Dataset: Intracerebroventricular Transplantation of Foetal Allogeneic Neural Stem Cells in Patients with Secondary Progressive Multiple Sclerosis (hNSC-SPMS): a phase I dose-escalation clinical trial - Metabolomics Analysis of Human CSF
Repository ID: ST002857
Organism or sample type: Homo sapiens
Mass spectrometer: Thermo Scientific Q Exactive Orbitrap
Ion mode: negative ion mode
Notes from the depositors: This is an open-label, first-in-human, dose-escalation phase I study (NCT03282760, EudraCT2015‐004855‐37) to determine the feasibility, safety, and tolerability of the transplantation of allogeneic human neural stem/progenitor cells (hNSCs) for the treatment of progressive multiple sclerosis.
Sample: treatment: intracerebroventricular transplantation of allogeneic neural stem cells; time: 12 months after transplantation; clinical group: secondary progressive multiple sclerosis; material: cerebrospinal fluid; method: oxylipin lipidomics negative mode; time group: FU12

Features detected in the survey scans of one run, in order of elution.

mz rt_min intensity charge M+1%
505.0182 4.80 3.0e4 - -
415.3220 4.80 2.7e4 - -
387.0608 4.80 1.1e5 - -
613.0759 4.81 2.4e5 - -
103.0386 4.81 1.8e5 - -
527.0203 4.81 1.3e5 - -
505.0516 4.81 1.2e5 - -
139.0058 4.81 1.1e5 - -
100.9322 4.82 3.5e5 - -
210.0660 4.82 2.6e5 - -
227.0036 4.82 2.5e5 - -
433.0115 4.82 1.6e5 - -
243.0353 4.82 1.4e5 - -
222.3171 4.82 1.3e5 - -
706.0547 4.82 1.0e5 - -
135.0471 4.82 3.2e5 - -
118.9611 4.82 2.1e5 - -
614.0764 4.82 2.1e5 1 44
147.0291 4.82 1.9e5 - -
137.0263 4.82 1.6e5 - -
158.9774 4.82 1.3e5 - -
284.0851 4.82 1.3e5 - -
225.7567 4.82 1.2e5 - -
218.9825 4.82 1.1e5 - -
431.0326 4.83 2.7e5 - -
590.3465 4.83 2.1e5 - -
221.0484 4.83 2.1e5 - -
169.0335 4.83 1.9e5 - -
207.0869 4.83 1.7e5 - -
307.0348 4.83 1.5e5 - -
120.0553 4.83 1.1e5 - -
561.0404 4.83 9.4e4 - -
153.0022 4.83 7.2e4 - -
282.9949 4.83 2.1e5 - -
241.4476 4.84 1.8e5 - -
223.6763 4.84 1.6e5 - -
171.0265 4.84 1.1e5 - -
377.0383 4.84 3.1e5 - -
271.0128 4.84 2.6e5 - -
347.0112 4.84 1.8e5 - -
